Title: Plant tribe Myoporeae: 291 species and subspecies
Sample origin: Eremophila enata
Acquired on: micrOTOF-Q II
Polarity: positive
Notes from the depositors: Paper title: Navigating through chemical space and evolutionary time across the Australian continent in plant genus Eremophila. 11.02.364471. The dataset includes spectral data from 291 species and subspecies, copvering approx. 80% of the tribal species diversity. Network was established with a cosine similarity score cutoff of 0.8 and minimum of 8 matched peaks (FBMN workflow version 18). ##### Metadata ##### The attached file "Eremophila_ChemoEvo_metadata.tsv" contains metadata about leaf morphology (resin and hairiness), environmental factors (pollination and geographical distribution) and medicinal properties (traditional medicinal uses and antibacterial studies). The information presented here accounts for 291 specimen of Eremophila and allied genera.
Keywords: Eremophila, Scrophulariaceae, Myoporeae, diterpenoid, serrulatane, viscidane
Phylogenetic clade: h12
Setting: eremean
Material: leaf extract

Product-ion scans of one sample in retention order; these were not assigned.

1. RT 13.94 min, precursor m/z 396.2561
m/z:81.0699 intensity:6, m/z:95.0838 intensity:7, m/z:105.0683 intensity:5, m/z:107.0838 intensity:9, m/z:109.1009 intensity:8, m/z:121.1017 intensity:6, m/z:123.1159 intensity:8, m/z:135.1164 intensity:5, m/z:147.1144 intensity:6, m/z:149.1319 intensity:8, m/z:159.1158 intensity:5, m/z:165.1250 intensity:7, m/z:173.1307 intensity:5, m/z:199.1458 intensity:9, m/z:213.1651 intensity:5, m/z:255.2087 intensity:17, m/z:273.2187 intensity:17, m/z:283.2065 intensity:7, m/z:301.2137 intensity:63, m/z:302.2173 intensity:12, m/z:319.2242 intensity:100, m/z:320.2291 intensity:21

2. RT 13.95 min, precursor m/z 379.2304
m/z:81.0680 intensity:42, m/z:93.0688 intensity:23, m/z:95.0854 intensity:33, m/z:107.0836 intensity:31, m/z:109.1001 intensity:35, m/z:121.1001 intensity:25, m/z:123.1158 intensity:29, m/z:133.1005 intensity:32, m/z:135.1154 intensity:28, m/z:145.1022 intensity:19, m/z:147.1159 intensity:22, m/z:149.1283 intensity:23, m/z:165.1255 intensity:25, m/z:173.1312 intensity:19, m/z:199.1459 intensity:23, m/z:255.2103 intensity:43, m/z:273.2198 intensity:48, m/z:283.2028 intensity:20, m/z:301.2156 intensity:100, m/z:302.2154 intensity:24, m/z:319.2246 intensity:98, m/z:320.2302 intensity:19

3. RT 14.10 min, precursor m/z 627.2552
m/z:627.2780 intensity:100, m/z:627.5074 intensity:5, m/z:627.5615 intensity:4

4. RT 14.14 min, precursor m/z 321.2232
m/z:81.0685 intensity:27, m/z:91.0542 intensity:10, m/z:93.0673 intensity:9, m/z:95.0869 intensity:13, m/z:97.0844 intensity:9, m/z:105.0662 intensity:17, m/z:107.0820 intensity:16, m/z:109.0956 intensity:9, m/z:123.1150 intensity:11, m/z:133.1002 intensity:100, m/z:134.1048 intensity:23, m/z:135.1158 intensity:8, m/z:157.0977 intensity:13, m/z:159.1168 intensity:48, m/z:161.1329 intensity:13, m/z:229.1924 intensity:20, m/z:245.1932 intensity:13, m/z:273.2175 intensity:29, m/z:274.2284 intensity:20, m/z:275.2344 intensity:28, m/z:301.2129 intensity:12, m/z:302.2113 intensity:11

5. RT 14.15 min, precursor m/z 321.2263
m/z:81.0707 intensity:19, m/z:91.0515 intensity:7, m/z:93.0683 intensity:10, m/z:95.0872 intensity:7, m/z:105.0689 intensity:9, m/z:107.0846 intensity:15, m/z:121.0984 intensity:8, m/z:133.0982 intensity:100, m/z:134.1028 intensity:20, m/z:157.1059 intensity:11, m/z:158.1000 intensity:7, m/z:159.1143 intensity:37, m/z:161.1295 intensity:10, m/z:175.1501 intensity:9, m/z:186.1361 intensity:7, m/z:229.1934 intensity:21, m/z:245.2013 intensity:8, m/z:273.2223 intensity:13, m/z:274.2223 intensity:10, m/z:275.2310 intensity:20, m/z:275.2723 intensity:17, m/z:276.2389 intensity:8

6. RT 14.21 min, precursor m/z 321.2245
m/z:81.0681 intensity:13, m/z:83.0839 intensity:6, m/z:95.0861 intensity:12, m/z:109.0999 intensity:6, m/z:119.0815 intensity:7, m/z:133.1000 intensity:24, m/z:145.0985 intensity:7, m/z:147.1203 intensity:6, m/z:149.1280 intensity:8, m/z:159.1163 intensity:100, m/z:160.1166 intensity:19, m/z:161.1323 intensity:6, m/z:163.1461 intensity:6, m/z:173.1287 intensity:6, m/z:175.1435 intensity:7, m/z:187.1468 intensity:11, m/z:229.1952 intensity:39, m/z:230.1968 intensity:10, m/z:257.2283 intensity:8, m/z:273.2104 intensity:8, m/z:275.2358 intensity:90, m/z:276.2383 intensity:18

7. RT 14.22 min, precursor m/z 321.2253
m/z:81.0681 intensity:8, m/z:83.0838 intensity:6, m/z:85.0633 intensity:6, m/z:91.0529 intensity:4, m/z:95.0855 intensity:6, m/z:99.0822 intensity:4, m/z:105.0693 intensity:6, m/z:133.1013 intensity:10, m/z:145.0993 intensity:5, m/z:147.1169 intensity:5, m/z:159.1159 intensity:100, m/z:160.1196 intensity:14, m/z:161.1277 intensity:7, m/z:163.1453 intensity:4, m/z:175.1431 intensity:4, m/z:187.1459 intensity:12, m/z:229.1940 intensity:43, m/z:230.1915 intensity:8, m/z:230.2325 intensity:4, m/z:257.2252 intensity:7, m/z:275.2357 intensity:88, m/z:276.2392 intensity:21

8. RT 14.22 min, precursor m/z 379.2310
m/z:81.0691 intensity:29, m/z:93.0682 intensity:25, m/z:95.0843 intensity:67, m/z:107.0830 intensity:46, m/z:109.1028 intensity:28, m/z:121.0994 intensity:47, m/z:123.1149 intensity:24, m/z:133.1002 intensity:25, m/z:145.0988 intensity:28, m/z:147.1160 intensity:36, m/z:149.1298 intensity:34, m/z:159.1141 intensity:25, m/z:161.1293 intensity:31, m/z:163.1453 intensity:39, m/z:173.1305 intensity:20, m/z:175.1432 intensity:21, m/z:255.2083 intensity:40, m/z:273.2184 intensity:35, m/z:283.2029 intensity:24, m/z:301.2165 intensity:100, m/z:302.2200 intensity:26, m/z:319.2214 intensity:63

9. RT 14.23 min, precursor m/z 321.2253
m/z:81.0683 intensity:8, m/z:83.0840 intensity:4, m/z:85.0627 intensity:4, m/z:91.0534 intensity:4, m/z:95.0853 intensity:8, m/z:107.0858 intensity:4, m/z:121.0989 intensity:4, m/z:133.1010 intensity:11, m/z:135.1154 intensity:3, m/z:145.0990 intensity:3, m/z:147.1173 intensity:3, m/z:159.1156 intensity:100, m/z:160.1182 intensity:15, m/z:161.1308 intensity:3, m/z:173.1302 intensity:3, m/z:175.1478 intensity:3, m/z:187.1465 intensity:8, m/z:229.1931 intensity:43, m/z:230.1963 intensity:8, m/z:257.2260 intensity:7, m/z:275.2358 intensity:84, m/z:276.2375 intensity:21

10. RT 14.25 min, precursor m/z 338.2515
m/z:107.0827 intensity:3, m/z:123.1173 intensity:2, m/z:133.1013 intensity:4, m/z:159.1152 intensity:32, m/z:160.1205 intensity:4, m/z:187.1441 intensity:5, m/z:229.1925 intensity:22, m/z:230.1953 intensity:4, m/z:257.2245 intensity:6, m/z:275.2358 intensity:100, m/z:276.2401 intensity:23, m/z:277.2414 intensity:3, m/z:303.2289 intensity:3

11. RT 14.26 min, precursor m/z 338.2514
m/z:81.0681 intensity:3, m/z:123.1156 intensity:3, m/z:133.0988 intensity:3, m/z:159.1161 intensity:28, m/z:160.1167 intensity:5, m/z:163.1478 intensity:2, m/z:187.1483 intensity:4, m/z:201.1602 intensity:2, m/z:229.1930 intensity:22, m/z:230.1962 intensity:4, m/z:257.2268 intensity:4, m/z:275.2341 intensity:100, m/z:276.2399 intensity:19, m/z:303.2252 intensity:3

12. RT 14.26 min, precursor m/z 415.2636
m/z:81.0670 intensity:8, m/z:91.0577 intensity:5, m/z:95.0836 intensity:6, m/z:105.0663 intensity:6, m/z:109.0990 intensity:17, m/z:121.0995 intensity:4, m/z:123.1140 intensity:9, m/z:127.1125 intensity:8, m/z:133.0992 intensity:100, m/z:134.1037 intensity:17, m/z:147.1151 intensity:6, m/z:169.1233 intensity:16, m/z:207.1381 intensity:5, m/z:209.1522 intensity:4, m/z:211.1319 intensity:16, m/z:239.1275 intensity:13, m/z:301.2138 intensity:6, m/z:303.2314 intensity:25, m/z:304.2306 intensity:8, m/z:319.2261 intensity:21, m/z:320.2244 intensity:6, m/z:337.2261 intensity:6

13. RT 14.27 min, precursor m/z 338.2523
m/z:81.0679 intensity:5, m/z:85.0619 intensity:3, m/z:95.0858 intensity:2, m/z:121.0991 intensity:3, m/z:133.1002 intensity:3, m/z:159.1155 intensity:28, m/z:160.1187 intensity:3, m/z:187.1458 intensity:5, m/z:229.1962 intensity:21, m/z:230.1958 intensity:6, m/z:257.2247 intensity:4, m/z:275.2356 intensity:100, m/z:276.2387 intensity:20, m/z:303.2321 intensity:2

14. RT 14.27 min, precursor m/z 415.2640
m/z:95.0869 intensity:6, m/z:105.0722 intensity:4, m/z:109.1002 intensity:15, m/z:123.1156 intensity:7, m/z:127.1115 intensity:9, m/z:133.1001 intensity:100, m/z:134.1028 intensity:11, m/z:147.1189 intensity:6, m/z:161.1302 intensity:5, m/z:169.1199 intensity:18, m/z:173.1305 intensity:4, m/z:207.1376 intensity:5, m/z:211.1308 intensity:14, m/z:239.1268 intensity:12, m/z:245.1512 intensity:4, m/z:285.2209 intensity:4, m/z:301.2210 intensity:5, m/z:303.2288 intensity:24, m/z:304.2289 intensity:8, m/z:319.2219 intensity:16, m/z:320.2266 intensity:9, m/z:337.2289 intensity:7

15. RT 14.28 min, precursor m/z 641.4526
m/z:275.2357 intensity:100, m/z:276.2405 intensity:20, m/z:277.2400 intensity:2, m/z:303.2302 intensity:12, m/z:319.2213 intensity:4, m/z:321.2392 intensity:47, m/z:322.2438 intensity:10, m/z:323.2596 intensity:2, m/z:398.6533 intensity:2

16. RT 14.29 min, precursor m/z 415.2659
m/z:81.0674 intensity:6, m/z:95.0458 intensity:5, m/z:95.0852 intensity:10, m/z:105.0686 intensity:5, m/z:109.0994 intensity:17, m/z:123.1152 intensity:11, m/z:127.1083 intensity:12, m/z:133.1004 intensity:100, m/z:134.1046 intensity:11, m/z:135.1148 intensity:5, m/z:147.1167 intensity:5, m/z:161.0958 intensity:5, m/z:169.1199 intensity:19, m/z:173.1296 intensity:5, m/z:207.1396 intensity:6, m/z:211.1334 intensity:19, m/z:239.1272 intensity:17, m/z:301.2173 intensity:5, m/z:303.2313 intensity:26, m/z:304.2365 intensity:6, m/z:319.2257 intensity:25, m/z:337.2364 intensity:5

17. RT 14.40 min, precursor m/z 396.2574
m/z:81.0679 intensity:7, m/z:95.0846 intensity:12, m/z:107.0841 intensity:11, m/z:109.1021 intensity:10, m/z:121.0975 intensity:9, m/z:133.1074 intensity:7, m/z:135.1165 intensity:10, m/z:147.1148 intensity:10, m/z:149.1321 intensity:10, m/z:159.1129 intensity:7, m/z:161.1317 intensity:8, m/z:191.1448 intensity:7, m/z:199.1462 intensity:9, m/z:231.1331 intensity:8, m/z:255.2084 intensity:24, m/z:265.1981 intensity:7, m/z:273.2218 intensity:28, m/z:283.2040 intensity:13, m/z:301.2161 intensity:49, m/z:302.2159 intensity:11, m/z:319.2243 intensity:100, m/z:320.2295 intensity:24

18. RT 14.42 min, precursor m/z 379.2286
m/z:81.0712 intensity:31, m/z:93.0693 intensity:38, m/z:95.0836 intensity:69, m/z:107.0845 intensity:41, m/z:109.1005 intensity:51, m/z:119.0826 intensity:31, m/z:121.0986 intensity:29, m/z:123.1165 intensity:43, m/z:131.0848 intensity:25, m/z:133.0995 intensity:32, m/z:135.1187 intensity:24, m/z:147.1180 intensity:36, m/z:149.1319 intensity:38, m/z:173.1279 intensity:29, m/z:185.1314 intensity:29, m/z:199.1430 intensity:29, m/z:255.2079 intensity:58, m/z:273.2193 intensity:52, m/z:283.2018 intensity:40, m/z:301.2159 intensity:100, m/z:302.2186 intensity:26, m/z:319.2248 intensity:89

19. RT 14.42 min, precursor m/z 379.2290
m/z:81.0688 intensity:57, m/z:93.0694 intensity:35, m/z:95.0850 intensity:47, m/z:105.0671 intensity:29, m/z:107.0847 intensity:39, m/z:109.0997 intensity:44, m/z:119.0847 intensity:27, m/z:121.0986 intensity:34, m/z:123.1142 intensity:45, m/z:133.1008 intensity:27, m/z:135.1155 intensity:29, m/z:147.1154 intensity:35, m/z:149.1337 intensity:49, m/z:159.1178 intensity:28, m/z:161.1322 intensity:28, m/z:173.1315 intensity:28, m/z:185.1277 intensity:27, m/z:199.1472 intensity:43, m/z:255.2081 intensity:70, m/z:273.2186 intensity:46, m/z:301.2151 intensity:98, m/z:319.2244 intensity:100

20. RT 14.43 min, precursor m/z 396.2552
m/z:81.0697 intensity:7, m/z:93.0713 intensity:6, m/z:95.0852 intensity:11, m/z:107.0836 intensity:6, m/z:109.0983 intensity:12, m/z:121.0979 intensity:7, m/z:123.1139 intensity:7, m/z:135.1135 intensity:10, m/z:145.0994 intensity:6, m/z:147.1143 intensity:8, m/z:159.1138 intensity:6, m/z:161.1334 intensity:7, m/z:199.1498 intensity:6, m/z:231.1349 intensity:6, m/z:245.1475 intensity:7, m/z:255.2113 intensity:12, m/z:273.2210 intensity:29, m/z:283.2086 intensity:9, m/z:301.2154 intensity:48, m/z:302.2202 intensity:11, m/z:319.2235 intensity:100, m/z:320.2259 intensity:24

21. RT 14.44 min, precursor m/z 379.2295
m/z:69.0692 intensity:20, m/z:81.0688 intensity:37, m/z:93.0693 intensity:25, m/z:95.0844 intensity:41, m/z:107.0836 intensity:35, m/z:109.0996 intensity:26, m/z:121.1032 intensity:24, m/z:123.1173 intensity:33, m/z:133.1014 intensity:28, m/z:135.1141 intensity:31, m/z:145.0991 intensity:32, m/z:147.1147 intensity:33, m/z:149.1312 intensity:25, m/z:161.1314 intensity:22, m/z:199.1450 intensity:23, m/z:255.2090 intensity:48, m/z:273.2208 intensity:50, m/z:283.2037 intensity:22, m/z:301.2146 intensity:100, m/z:302.2215 intensity:27, m/z:319.2238 intensity:98, m/z:320.2254 intensity:20

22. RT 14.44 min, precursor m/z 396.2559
m/z:81.0681 intensity:11, m/z:93.0715 intensity:10, m/z:95.0832 intensity:12, m/z:107.0841 intensity:10, m/z:109.1013 intensity:12, m/z:121.0996 intensity:8, m/z:133.1005 intensity:8, m/z:135.1148 intensity:12, m/z:147.1160 intensity:9, m/z:149.1299 intensity:9, m/z:161.1308 intensity:9, m/z:173.1280 intensity:7, m/z:185.1307 intensity:8, m/z:199.1478 intensity:8, m/z:255.2077 intensity:20, m/z:273.2194 intensity:37, m/z:274.2198 intensity:7, m/z:283.2041 intensity:13, m/z:301.2151 intensity:44, m/z:302.2174 intensity:17, m/z:319.2257 intensity:100, m/z:320.2249 intensity:26

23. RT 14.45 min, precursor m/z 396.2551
m/z:81.0683 intensity:9, m/z:93.0718 intensity:6, m/z:95.0848 intensity:11, m/z:107.0844 intensity:7, m/z:109.1008 intensity:9, m/z:119.0829 intensity:6, m/z:121.1006 intensity:9, m/z:123.1166 intensity:9, m/z:147.1158 intensity:6, m/z:149.1302 intensity:9, m/z:161.1303 intensity:11, m/z:185.1307 intensity:5, m/z:199.1474 intensity:10, m/z:245.1496 intensity:6, m/z:255.2095 intensity:20, m/z:273.2214 intensity:29, m/z:274.2256 intensity:7, m/z:283.2046 intensity:13, m/z:301.2124 intensity:58, m/z:302.2166 intensity:9, m/z:319.2256 intensity:100, m/z:320.2262 intensity:22

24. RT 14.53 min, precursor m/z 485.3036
m/z:109.0988 intensity:6, m/z:119.0851 intensity:7, m/z:131.0485 intensity:6, m/z:163.0749 intensity:19, m/z:163.1272 intensity:6, m/z:177.1313 intensity:5, m/z:177.1561 intensity:5, m/z:187.1454 intensity:21, m/z:188.1484 intensity:5, m/z:189.1577 intensity:6, m/z:191.1386 intensity:7, m/z:205.1590 intensity:40, m/z:208.1799 intensity:6, m/z:233.1539 intensity:33, m/z:234.1566 intensity:8, m/z:333.2017 intensity:5, m/z:367.2546 intensity:7, m/z:421.3079 intensity:12, m/z:439.3188 intensity:100, m/z:440.3218 intensity:25, m/z:441.3305 intensity:5, m/z:467.3134 intensity:13

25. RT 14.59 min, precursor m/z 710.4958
m/z:175.1434 intensity:4, m/z:184.0748 intensity:4, m/z:216.2310 intensity:5, m/z:301.1949 intensity:4, m/z:303.2516 intensity:4, m/z:319.2166 intensity:9, m/z:335.2503 intensity:7, m/z:337.2400 intensity:6, m/z:339.2502 intensity:12, m/z:341.3688 intensity:4, m/z:346.2173 intensity:4, m/z:355.2440 intensity:7, m/z:656.5937 intensity:5, m/z:657.4775 intensity:5, m/z:658.5964 intensity:4, m/z:675.4908 intensity:16, m/z:693.4879 intensity:100, m/z:693.7233 intensity:8, m/z:694.4918 intensity:41, m/z:695.4839 intensity:11

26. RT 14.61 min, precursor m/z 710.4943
m/z:223.1594 intensity:5, m/z:239.1716 intensity:8, m/z:288.2877 intensity:6, m/z:301.2774 intensity:6, m/z:303.2175 intensity:7, m/z:319.2312 intensity:18, m/z:335.2386 intensity:7, m/z:336.2617 intensity:6, m/z:337.2315 intensity:8, m/z:338.2233 intensity:6, m/z:339.2466 intensity:19, m/z:609.5112 intensity:7, m/z:657.4666 intensity:6, m/z:658.5680 intensity:6, m/z:675.4755 intensity:17, m/z:675.6011 intensity:6, m/z:676.4692 intensity:8, m/z:677.5364 intensity:5, m/z:693.4914 intensity:100, m/z:694.4899 intensity:48, m/z:695.4045 intensity:7, m/z:695.4816 intensity:9

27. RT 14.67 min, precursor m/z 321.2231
m/z:81.0689 intensity:30, m/z:91.0532 intensity:19, m/z:93.0695 intensity:19, m/z:95.0853 intensity:46, m/z:105.0690 intensity:25, m/z:107.0855 intensity:28, m/z:109.1010 intensity:25, m/z:119.0846 intensity:23, m/z:121.0989 intensity:22, m/z:123.1137 intensity:14, m/z:133.1010 intensity:100, m/z:135.1164 intensity:40, m/z:145.0988 intensity:15, m/z:147.1191 intensity:21, m/z:149.1291 intensity:14, m/z:159.1164 intensity:24, m/z:161.1285 intensity:28, m/z:187.1470 intensity:17, m/z:207.1389 intensity:16, m/z:275.2328 intensity:23, m/z:303.2350 intensity:36, m/z:304.2278 intensity:16

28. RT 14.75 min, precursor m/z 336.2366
m/z:81.0692 intensity:7, m/z:91.0525 intensity:5, m/z:95.0846 intensity:9, m/z:97.0655 intensity:5, m/z:97.0998 intensity:4, m/z:105.0660 intensity:10, m/z:109.1051 intensity:4, m/z:115.0728 intensity:5, m/z:119.0795 intensity:6, m/z:121.0992 intensity:4, m/z:123.1148 intensity:7, m/z:131.0838 intensity:7, m/z:133.0993 intensity:100, m/z:134.1039 intensity:20, m/z:139.1060 intensity:5, m/z:145.0990 intensity:5, m/z:159.1151 intensity:8, m/z:215.1763 intensity:7, m/z:243.1972 intensity:5, m/z:255.2039 intensity:5, m/z:289.2152 intensity:11, m/z:301.2152 intensity:8

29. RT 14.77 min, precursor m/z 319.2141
m/z:81.0686 intensity:11, m/z:91.0532 intensity:28, m/z:93.0678 intensity:14, m/z:95.0854 intensity:20, m/z:105.0722 intensity:9, m/z:107.0474 intensity:12, m/z:107.0830 intensity:9, m/z:109.0989 intensity:10, m/z:119.0838 intensity:14, m/z:121.0988 intensity:10, m/z:131.0839 intensity:14, m/z:133.0988 intensity:100, m/z:134.1013 intensity:18, m/z:135.1175 intensity:13, m/z:145.0992 intensity:18, m/z:147.1172 intensity:8, m/z:157.1018 intensity:10, m/z:159.1160 intensity:14, m/z:161.1302 intensity:11, m/z:171.1112 intensity:11, m/z:199.1434 intensity:9, m/z:301.2142 intensity:23

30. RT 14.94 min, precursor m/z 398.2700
m/z:81.0687 intensity:8, m/z:83.0846 intensity:7, m/z:95.0868 intensity:12, m/z:107.0833 intensity:10, m/z:109.1007 intensity:12, m/z:119.0827 intensity:10, m/z:121.0998 intensity:13, m/z:123.1153 intensity:31, m/z:135.1160 intensity:12, m/z:145.1001 intensity:11, m/z:149.1331 intensity:11, m/z:159.1128 intensity:7, m/z:175.1471 intensity:9, m/z:221.1512 intensity:7, m/z:247.1694 intensity:7, m/z:257.2257 intensity:7, m/z:267.2037 intensity:10, m/z:285.2177 intensity:29, m/z:286.2225 intensity:7, m/z:303.2300 intensity:100, m/z:304.2341 intensity:21, m/z:321.2433 intensity:22
